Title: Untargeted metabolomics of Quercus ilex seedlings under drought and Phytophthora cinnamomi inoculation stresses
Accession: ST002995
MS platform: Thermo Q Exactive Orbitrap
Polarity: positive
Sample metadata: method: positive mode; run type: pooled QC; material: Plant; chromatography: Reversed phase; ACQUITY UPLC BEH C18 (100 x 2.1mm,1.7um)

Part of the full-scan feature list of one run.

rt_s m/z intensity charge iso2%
44 332.1335 6.8e6 1 -
44 84.0442 1.7e6 - -
45 259.0921 3.3e6 1 -
45 152.0316 2.7e6 - -
48 240.1438 5.5e6 1 -
48 177.0755 3.5e6 1 -
48 195.0861 3.2e6 1 -
48 212.1126 1.4e6 - -
48 411.1467 1.2e6 - -
49 123.0438 3.9e6 1 -
49 119.0490 2.0e6 1 -
49 376.1597 1.9e6 1 -
50 147.0438 2.6e6 1 -
51 207.0861 2.9e6 1 -
51 140.0704 9.6e5 - -
51 101.0232 3.0e6 - -
51 229.0679 3.0e6 1 -
51 226.1282 2.7e6 1 -
51 261.0367 1.5e6 - -
51 252.1438 1.1e6 - -
51 300.1438 9.9e5 - -
52 231.0836 7.2e6 1 -
52 314.0914 1.3e6 - -
52 188.0551 1.2e6 - -
52 254.1595 1.0e6 - -
53 74.0599 1.1e6 - -
54 169.0467 2.9e6 1 -
56 186.0758 1.4e6 - -
57 286.0918 3.4e6 - -
57 171.0259 1.8e6 - -
57 141.9584 1.6e6 - -
58 268.1037 3.6e6 1 -
58 319.0996 1.9e6 1 -
59 129.0180 2.3e6 - -
60 161.0110 6.5e6 1 35
60 157.0493 2.6e6 - -
60 171.0286 2.3e6 - -
60 151.0388 1.4e6 - -
60 314.1441 1.0e6 - -
60 348.1285 9.7e5 - -
60 649.2179 1.2e6 1 -
61 86.0962 7.4e6 1 -
61 202.0707 1.8e6 - -
61 342.1155 1.3e6 - -
63 284.0986 4.3e6 1 -
63 152.0564 2.2e6 - -
64 302.0867 3.2e6 1 -
64 212.0915 1.5e6 - -
64 179.0700 6.7e6 1 -
64 137.0595 4.3e6 1 -
64 237.0730 4.1e6 1 -
64 197.0807 1.6e6 1 -
67 294.1544 3.8e6 1 -
67 184.0602 3.2e6 1 -
68 102.9701 1.9e6 - -
69 201.0730 2.4e6 1 -
69 129.0544 8.6e6 - -
70 367.0631 2.6e6 1 -
70 170.0809 2.5e6 1 -
70 153.0179 2.4e6 1 -
70 223.9795 1.1e6 - -
70 210.0733 9.8e5 - -
71 192.1227 9.7e5 - -
71 120.9806 9.0e5 - -
72 129.0544 8.6e6 - -
73 935.0776 1.8e6 1 18
73 220.0813 1.7e6 - -
74 221.0918 2.1e6 1 -
77 131.0701 1.9e6 1 7
78 289.0891 1.4e6 - -
78 120.9806 9.1e5 - -
78 275.1098 8.9e5 - -
82 227.0911 3.4e6 1 -
82 267.0836 8.6e5 - -
84 867.2121 2.3e6 1 14
84 173.0779 1.9e6 1 -
84 120.9806 1.0e6 - -
84 121.0074 8.7e5 - -
85 102.9701 2.2e6 - -
86 206.1021 9.6e5 - -
91 166.0496 2.9e6 1 -
91 158.0810 1.3e6 - -
91 229.0316 9.8e5 - -
92 286.0918 3.1e6 - -
94 100.1119 1.1e6 - -
95 298.0919 1.2e6 1 -
96 345.0813 5.0e6 1 -
96 172.0965 1.1e6 - -
97 383.1444 3.3e6 1 -
98 115.0388 1.1e6 - -
99 120.9806 9.6e5 - -
99 172.9921 9.0e5 - -
100 102.9701 2.1e6 - -
100 143.9588 1.4e6 - -
101 141.0520 1.6e6 - -
101 144.9973 1.0e6 - -
102 156.0653 3.3e6 - -
105 244.2016 1.1e6 1 -
107 120.9806 1.0e6 - -
109 179.0700 1.6e6 1 -
109 103.0540 1.2e6 - -
110 399.1256 2.3e6 1 -
110 394.1703 1.3e6 1 -
110 167.0700 1.2e6 - -
110 171.0651 8.6e5 - -
110 137.0595 2.2e6 1 -
110 184.9852 1.6e6 - -
110 120.9806 1.1e6 - -
111 129.0544 5.8e6 - -
111 150.9686 1.1e6 - -
112 139.0387 4.5e6 - -
112 169.0493 1.2e6 - -
113 305.0652 4.7e6 1 6
113 167.9713 1.8e6 - -
115 129.0544 6.1e6 - -
117 159.0129 2.8e6 - -
117 116.9717 8.6e5 - -
118 319.0995 2.1e6 1 -
118 314.1441 1.1e6 1 -
118 172.9767 6.4e6 - -
118 113.9635 1.3e6 - -
118 155.0337 1.1e6 - -
122 303.1046 1.3e6 1 -
123 139.0751 1.9e6 1 -
123 116.9857 2.6e6 - -
128 129.0544 5.1e6 - -
129 328.1386 1.5e6 1 -
129 190.1434 1.1e6 - -
130 145.0857 5.8e6 1 -
130 167.0675 3.9e6 1 -
130 127.0751 2.0e6 1 -
130 177.9556 1.6e6 - -
130 103.0388 1.5e6 - -
131 181.9869 3.6e6 - -
131 116.9857 2.7e6 - -
131 102.9701 2.2e6 - -
131 229.9270 1.8e6 - -
131 120.9806 1.1e6 - -
131 120.9660 9.6e5 - -
131 191.9714 9.3e5 - -
131 187.0077 9.0e5 - -
132 197.0807 4.8e6 1 -
132 149.9608 6.3e6 - -
132 209.0806 3.3e6 1 -
132 429.1361 2.7e6 1 -
132 227.0910 2.0e6 1 -
132 171.0285 1.9e6 - -
132 424.1806 1.6e6 1 -
132 161.9693 1.5e6 - -
137 131.9502 1.0e6 - -
138 129.0544 5.4e6 - -
139 115.0387 8.7e5 - -
141 116.9857 2.9e6 - -
141 385.1122 8.7e5 1 -
142 161.9810 1.3e6 - -
142 215.9478 8.7e5 - -
142 120.9806 1.0e6 - -
144 327.0705 2.0e6 1 -
144 153.0179 1.1e6 - -
147 200.0915 7.2e6 1 -
149 203.1388 2.0e6 1 -
150 180.0628 6.1e6 1 -
150 129.0544 5.2e6 - -
150 333.1151 1.3e6 1 -
150 116.0704 1.0e6 - -
151 112.0755 1.4e6 1 -
151 185.0417 5.1e6 1 -
152 153.0544 1.3e6 - -
153 113.0595 2.0e6 1 -
153 175.0363 1.6e6 1 -
153 123.0438 1.5e6 - -
153 137.0595 1.3e6 1 8
153 153.0519 9.9e5 - -
154 177.9920 1.5e6 - -
155 171.0651 1.4e6 - -
155 355.0994 1.2e6 1 -
157 342.1154 1.0e6 1 -
158 303.0860 4.3e6 1 -
159 129.0544 4.9e6 - -
159 347.1308 1.3e6 - -
160 220.1177 8.0e6 1 -
160 281.1064 3.8e6 1 -
160 157.0832 1.8e6 - -
160 141.0544 9.5e5 - -
161 404.1542 8.9e5 1 -
162 200.0915 1.2e6 - -
163 817.1085 1.4e6 1 -
163 802.1089 8.7e5 1 -
165 471.0188 1.3e6 1 -
165 421.1673 1.2e6 1 -
166 437.1073 5.7e6 1 3
166 453.1385 1.5e6 1 -
166 459.0891 1.2e6 1 -
166 301.0914 1.0e6 - -
166 177.0656 9.0e5 - -
168 443.1589 1.5e6 1 -
168 303.1047 1.1e6 1 -
169 482.1287 4.1e6 1 -
169 487.0841 3.0e6 1 -
169 465.1022 1.7e6 1 -
169 447.0916 1.4e6 1 -
170 313.0550 3.9e6 1 -
170 217.1043 1.9e6 - -
170 753.1653 1.6e6 1 12
170 421.0760 1.6e6 1 -
170 770.1919 1.1e6 1 -
170 195.1226 1.0e6 - -
170 775.1472 9.1e5 1 -
171 169.0493 2.4e6 1 -
172 104.9632 2.5e6 - -
172 635.0872 1.0e6 1 -
172 407.0966 9.1e5 1 -
173 145.0857 5.4e6 1 -
173 167.0675 3.2e6 1 -
173 127.0752 2.2e6 1 -
173 190.1435 8.6e5 - -
174 134.9962 2.6e6 - -
174 196.0026 4.4e6 1 -
175 213.0755 1.4e6 - -
176 190.0860 9.3e5 - -
178 303.1047 2.9e6 1 -
178 298.1493 1.3e6 - -
178 883.2066 1.2e6 1 19
178 326.1805 9.8e5 - -
179 424.1741 1.0e6 1 -
179 368.0971 7.0e6 1 -
179 157.0833 5.6e6 1 -
179 595.1437 2.7e6 1 7
181 404.1545 3.5e6 1 -
181 332.1335 2.0e6 1 -
181 421.1123 1.7e6 1 -
181 440.1335 1.6e6 1 -
181 452.1178 1.3e6 1 -
181 409.1459 1.0e6 1 -
182 384.1144 1.3e6 - -
182 457.0735 1.0e6 1 -
183 591.1490 1.4e6 1 -
184 347.1308 1.2e6 1 -
184 271.0596 9.5e5 1 -
184 427.1017 2.1e6 1 -
184 151.0387 1.6e6 - -
184 127.1115 1.0e6 - -
185 209.0892 9.6e5 - -
185 330.1178 8.8e5 - -
186 229.1067 1.9e6 1 -
187 867.2117 3.8e6 1 17
187 465.1021 2.0e6 1 -
187 283.0445 1.0e6 - -
187 639.1811 8.9e5 - -
188 146.0598 3.9e6 - -
188 367.1494 3.9e6 1 -
188 272.1964 3.4e6 1 -
188 159.0914 2.8e6 1 -
188 118.0649 2.1e6 - -
188 132.0805 2.0e6 - -
188 144.0806 2.0e6 - -
188 102.9700 1.7e6 - -
188 206.0942 1.1e6 - -
188 783.2386 2.0e6 1 16
188 589.2020 1.9e6 1 -
188 170.0597 8.6e5 - -
189 231.1699 2.1e6 - -
189 385.1123 1.7e6 1 -
189 141.0544 1.7e6 - -
189 337.0912 1.0e6 - -
190 407.0943 2.4e6 1 -
190 430.1701 2.2e6 1 -
190 402.1389 1.8e6 1 -
190 474.1725 9.6e5 - -
191 421.1674 2.1e6 1 -
191 226.1910 1.2e6 - -
191 245.1492 1.1e6 - -
192 374.1439 8.9e5 1 -
193 102.0911 5.3e6 1 -
193 192.0652 2.8e6 - -
194 601.1306 5.8e6 1 9
194 577.1332 2.7e6 - -
194 156.1016 2.3e6 - -
194 578.1392 1.7e6 - -
194 539.1862 1.6e6 1 -
194 373.1825 1.0e6 - -
195 206.1747 2.3e6 1 -
195 234.2059 1.5e6 - -
195 188.1641 1.5e6 - -
195 245.0440 1.5e6 - -
196 135.1166 6.5e6 1 -
196 211.1301 2.8e6 1 -
196 107.0853 1.1e6 - -
196 109.1010 1.0e6 - -
197 465.1571 1.0e6 1 -
198 157.0832 4.2e6 1 -
198 247.0596 1.9e6 1 -
198 135.1013 1.6e6 - -
198 165.0543 1.1e6 - -
198 167.0700 9.5e5 - -
198 361.1099 3.9e6 1 -
198 185.0778 2.9e6 - -
198 227.1249 2.8e6 1 -
198 169.1220 2.0e6 1 -
198 102.9700 1.6e6 - -
198 151.1115 1.0e6 - -
198 356.1545 9.5e5 - -
199 178.1335 1.1e6 - -
200 144.0806 4.8e6 1 -
200 161.1070 1.1e6 - -
200 889.1936 1.0e6 1 -
201 333.1151 2.8e6 1 13
201 437.1071 1.5e6 1 -
202 251.0886 5.6e6 1 -
202 137.0595 2.0e6 1 -
202 127.1115 1.3e6 - -
202 211.0962 1.2e6 - -
202 229.1067 1.1e6 - -
202 328.1596 9.8e5 - -
202 367.1494 8.8e5 - -
203 311.1596 3.3e6 1 -
203 243.0860 3.0e6 - -
203 265.0678 1.4e6 - -
203 305.0651 9.0e5 - -
204 307.1681 2.4e6 - -
204 391.1017 1.4e6 1 -
204 134.9962 3.0e6 - -
204 429.2087 1.0e6 - -
205 136.0731 3.4e6 - -
205 377.1411 2.6e6 - -
205 373.1826 1.6e6 1 -
205 209.1532 1.2e6 - -
205 722.1727 1.1e6 2 -
206 324.1049 6.0e6 1 -
206 495.1674 4.1e6 1 5
206 593.1278 1.6e6 1 -
206 427.1203 1.4e6 1 -
206 140.0703 1.2e6 - -
206 83.0853 9.0e5 - -
206 421.1121 8.7e5 1 -
207 374.1438 5.4e6 1 -
207 211.0572 2.3e6 - -
207 347.1808 1.7e6 - -
207 158.0809 1.1e6 - -
207 146.0597 1.1e6 - -
207 402.1541 1.0e6 - -
208 87.0803 5.4e6 - -
208 121.0644 3.1e6 1 -
208 281.0989 2.6e6 - -
208 72.7703 2.3e6 - -
208 169.0491 1.9e6 - -
208 408.0496 1.4e6 1 -
208 411.0888 1.1e6 - -
208 200.0914 1.0e6 - -
208 135.0436 9.8e5 - -
209 347.1303 1.4e6 - -
209 151.1114 1.2e6 - -
209 548.2118 1.2e6 - -
209 581.1646 1.1e6 - -
209 102.0911 1.1e6 - -
209 320.1132 9.5e5 - -
209 165.0542 6.9e6 1 -
209 153.0543 6.5e6 1 -
209 258.1695 5.8e6 1 -
209 391.1567 3.4e6 1 -
209 455.0981 2.7e6 2 -
209 634.0755 2.3e6 1 -
209 674.2220 1.9e6 1 -
209 151.0386 1.8e6 - -
209 391.0104 1.7e6 - -
209 235.0933 1.5e6 - -
209 427.1014 1.5e6 - -
209 375.0377 1.5e6 - -
209 383.0941 1.3e6 - -
209 359.1302 1.3e6 - -
209 207.0647 1.3e6 - -
209 327.0260 1.3e6 - -
209 599.1134 1.2e6 1 -
209 175.1185 1.1e6 - -
209 600.1388 1.1e6 2 -
209 293.5156 1.0e6 - -
209 288.6855 1.0e6 - -
210 273.0753 4.6e6 1 -
210 119.0489 2.1e6 - -
210 132.9580 2.0e6 - -
210 503.1906 1.6e6 - -
210 354.1172 1.2e6 - -
210 317.1018 1.2e6 - -
210 107.0489 1.0e6 - -
210 336.1434 9.6e5 - -
210 429.1169 9.0e5 - -
210 603.1460 9.0e5 1 -
211 361.0885 4.1e6 1 -
211 156.1016 2.3e6 - -
211 384.1644 1.9e6 - -
211 629.1856 1.9e6 - -
211 169.1219 1.5e6 - -
211 303.0856 9.0e5 - -
212 227.1249 2.5e6 1 -
212 346.1852 1.2e6 - -
212 187.1324 1.0e6 - -
213 179.0699 3.5e6 1 -
213 318.1543 3.4e6 1 -
213 331.1018 3.1e6 - -
213 323.1096 2.9e6 - -
